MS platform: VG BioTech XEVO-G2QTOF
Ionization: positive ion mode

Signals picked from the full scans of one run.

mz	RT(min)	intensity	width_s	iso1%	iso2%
97.969	0.22	7.4e1	3	-	-
110.008	0.74	2.7e2	3	-	-
122.924	0.82	1.3e3	3	-	-
206.885	0.82	6.9e2	2	-	-
381.079	0.96	1.8e3	4	15	10
308.094	1.07	3.3e2	2	-	-
142.036	1.08	7.7e1	2	-	-
130.050	1.09	1.1e2	2	-	-
84.045	1.09	9.9e1	4	-	-
116.018	1.10	7.7e1	2	-	-
144.012	1.11	8.6e1	5	-	-
310.086	1.11	3.6e1	2	-	-
162.022	1.12	2.3e2	3	-	-
76.021	1.12	1.4e2	4	-	-
181.049	1.12	4.1e1	3	-	-
130.053	1.13	1.3e2	1	-	-
130.047	1.13	7.3e1	4	-	-
308.091	1.14	5.7e2	3	-	-
179.047	1.16	3.9e2	3	-	-
162.016	1.16	1.8e2	4	-	-
309.100	1.16	4.2e1	4	-	-
116.017	1.19	6.6e1	4	-	-
233.055	1.23	4.4e1	5	-	-
245.059	1.34	1.1e2	2	-	-
130.049	1.34	2.0e2	5	-	-
116.014	1.36	1.4e2	3	-	-
170.027	1.36	7.7e1	7	-	-
76.020	1.37	2.1e2	5	-	-
308.091	1.38	1.2e3	6	-	-
144.014	1.38	1.7e2	4	-	-
215.049	1.39	5.6e1	5	-	-
102.056	1.39	4.5e1	4	-	-
179.048	1.40	1.3e3	5	-	-
162.022	1.40	5.6e2	7	-	-
233.061	1.40	4.0e2	3	-	-
76.024	1.41	1.7e2	5	-	-
84.045	1.41	1.6e2	5	-	-
162.029	1.41	1.5e2	6	-	-
144.009	1.41	1.0e2	2	-	-
93.068	1.52	3.9e1	3	-	-
111.083	1.56	1.8e2	4	-	-
93.073	1.59	1.4e2	3	-	-
91.055	1.61	2.7e1	1	-	-
112.084	1.61	2.1e1	1	-	-
143.122	1.64	2.1e2	1	-	-
93.067	1.64	1.1e2	3	-	-
111.080	1.65	3.3e2	3	-	-
143.130	1.65	1.1e2	2	-	-
111.078	1.69	4.5e2	1	-	-
93.067	1.71	9.8e1	1	-	-
111.080	1.74	6.2e2	4	-	-
93.070	1.74	2.2e2	2	-	-
91.052	1.74	5.9e1	3	-	-
142.122	1.75	4.3e3	6	11	-
93.066	1.77	5.9e1	2	-	-
86.096	1.88	4.8e2	5	-	-
132.103	1.89	1.5e2	5	-	-
81.068	1.98	8.0e1	4	-	-
200.128	1.99	7.4e2	3	-	-
109.064	1.99	3.8e2	2	-	-
98.059	1.99	8.3e1	4	-	-
140.107	2.00	5.0e2	4	-	-
163.039	2.21	3.0e2	3	-	-
163.036	2.22	1.2e2	2	-	-
120.080	2.28	1.3e3	3	-	-
166.088	2.29	2.4e2	2	-	-
103.053	2.29	1.2e2	3	-	-
166.084	2.29	1.8e2	3	-	-
131.044	2.30	2.4e1	2	-	-
72.081	2.42	5.1e1	2	-	-
117.033	2.43	1.0e2	1	-	-
89.105	2.43	7.7e1	3	-	-
145.028	2.43	7.0e1	3	-	-
251.139	2.44	4.9e2	1	-	-
163.038	2.45	2.8e2	6	-	-
251.136	2.45	2.5e2	1	-	-
163.035	2.47	1.5e2	8	-	-
164.040	2.51	3.9e1	2	-	-
135.043	2.68	1.3e3	6	-	-
89.038	2.68	8.6e2	5	-	-
79.048	2.68	4.3e1	4	-	-
163.039	2.69	4.3e3	5	12	-
117.033	2.70	1.2e3	4	9	-
118.033	2.70	9.1e1	3	-	-
145.028	2.71	1.9e3	5	8	-
136.049	2.71	1.4e2	3	-	-
90.042	2.71	7.6e1	3	-	-
107.049	2.71	2.0e2	6	-	-
79.055	2.73	7.2e1	6	-	-
77.036	2.73	6.5e1	3	-	-
117.037	2.77	1.5e2	4	-	-
136.043	2.77	3.2e1	3	-	-
135.046	2.78	1.1e2	4	-	-
163.042	2.82	1.9e2	5	-	-
466.117	2.89	6.2e1	1	-	-
773.234	2.90	1.1e2	2	-	-
303.048	2.92	1.0e3	4	-	-
465.104	2.93	1.1e3	4	-	-
627.157	2.93	2.4e2	2	-	-
303.051	2.93	1.5e3	4	11	-
466.097	2.93	2.1e2	3	-	-
773.212	2.95	9.5e2	3	16	11
465.111	2.95	6.5e2	3	19	8
466.107	2.97	1.6e2	1	-	-
627.176	2.98	1.3e2	1	-	-
451.110	3.04	6.4e1	3	-	-
449.107	3.04	2.0e3	4	-	-
595.161	3.04	2.3e2	2	-	-
129.053	3.04	6.4e1	3	-	-
611.178	3.05	2.0e2	2	-	-
129.058	3.05	7.9e1	2	-	-
287.055	3.05	2.4e3	3	18	-
757.217	3.05	1.3e3	3	29	22
759.242	3.05	7.5e1	2	-	-
450.108	3.05	5.3e2	4	-	-
611.162	3.05	4.7e2	2	-	-
612.151	3.05	2.0e2	2	-	-
288.049	3.06	1.4e2	4	-	-
450.109	3.13	6.1e2	1	-	-
611.158	3.14	4.7e2	2	52	-
758.236	3.14	3.3e2	2	-	-
287.056	3.14	2.7e3	3	21	-
449.108	3.15	2.4e3	4	-	-
611.164	3.15	8.8e2	2	28	11
596.162	3.15	9.7e1	3	-	-
129.057	3.15	9.0e1	4	-	-
757.220	3.15	1.7e3	3	41	-
129.053	3.16	9.0e1	1	-	-
595.175	3.16	2.2e2	2	26	-
450.128	3.16	1.6e2	4	-	-
612.172	3.17	1.7e2	1	-	-
758.238	3.18	2.5e2	1	-	-
611.151	3.18	3.0e2	2	-	-
145.028	3.21	4.0e2	3	-	-
177.054	3.21	2.8e2	3	-	-
171.022	3.35	7.9e1	3	-	-
171.022	3.36	7.9e1	3	-	-
86.096	3.52	1.3e3	3	-	-
235.180	3.53	1.5e3	4	-	-
236.182	3.54	3.2e2	2	-	-
87.094	3.54	4.6e1	1	-	-
87.100	3.55	4.7e1	2	-	-
318.065	3.73	1.5e2	2	-	-
933.261	3.75	1.2e3	3	53	13
933.271	3.76	9.3e2	3	-	-
317.066	3.76	6.4e2	5	-	-
771.227	3.76	1.6e2	4	-	-
771.185	3.76	4.2e1	3	-	-
480.128	3.76	6.8e1	1	-	-
479.122	3.76	1.2e2	3	-	-
934.285	3.77	3.1e2	1	-	-
772.224	3.78	8.8e1	2	-	-
935.258	3.78	1.0e2	2	-	-
479.133	3.79	8.3e1	1	-	-
480.121	3.79	5.6e1	2	-	-
933.275	3.79	6.8e2	1	-	-
933.311	3.79	1.3e2	1	-	-
936.273	3.80	4.5e1	2	-	-
479.110	3.80	8.3e1	1	-	-
934.259	3.80	2.8e2	1	-	-
934.288	3.81	2.8e2	1	-	-
317.058	3.82	2.7e2	1	-	-
772.225	3.83	3.7e1	2	-	-
479.124	3.83	6.6e1	2	-	-
317.069	3.84	3.6e2	2	-	-
935.245	3.84	7.4e1	1	-	-
935.294	3.84	7.2e1	0	-	-
129.054	3.91	2.9e2	4	-	-
303.050	3.92	1.0e4	4	17	1
85.028	3.92	1.9e2	3	-	-
611.164	3.92	1.8e3	4	33	4
465.105	3.92	1.5e3	4	18	-
449.107	3.92	1.1e2	3	-	-
71.049	3.92	1.1e2	1	-	-
145.048	3.93	8.1e1	2	-	-
613.148	3.95	4.0e1	2	-	-
85.026	3.95	4.8e1	4	-	-
287.054	4.09	2.3e3	3	21	-
147.066	4.09	5.4e1	2	-	-
71.049	4.11	4.2e1	2	-	-
595.175	4.11	3.0e2	3	-	-
129.056	4.11	8.2e1	3	-	-
595.164	4.12	1.7e2	2	-	-
596.156	4.12	8.7e1	1	-	-
85.028	4.12	8.9e1	2	-	-
595.166	4.20	1.3e3	4	28	-
85.029	4.20	2.0e2	3	-	-
71.049	4.20	7.7e1	4	-	-
287.055	4.21	7.3e3	4	-	-
449.108	4.21	1.2e3	3	18	-
147.066	4.21	1.4e2	4	-	-
596.185	4.22	2.3e2	3	-	-
129.053	4.22	1.4e2	4	-	-
85.032	4.24	5.5e1	2	-	-
595.400	4.25	9.6e1	2	61	-
595.376	4.25	1.4e2	2	-	-
596.390	4.28	7.6e1	1	-	-
572.259	4.60	1.0e2	2	-	-
171.085	4.60	2.8e1	2	-	-
590.279	4.61	3.9e2	2	-	-
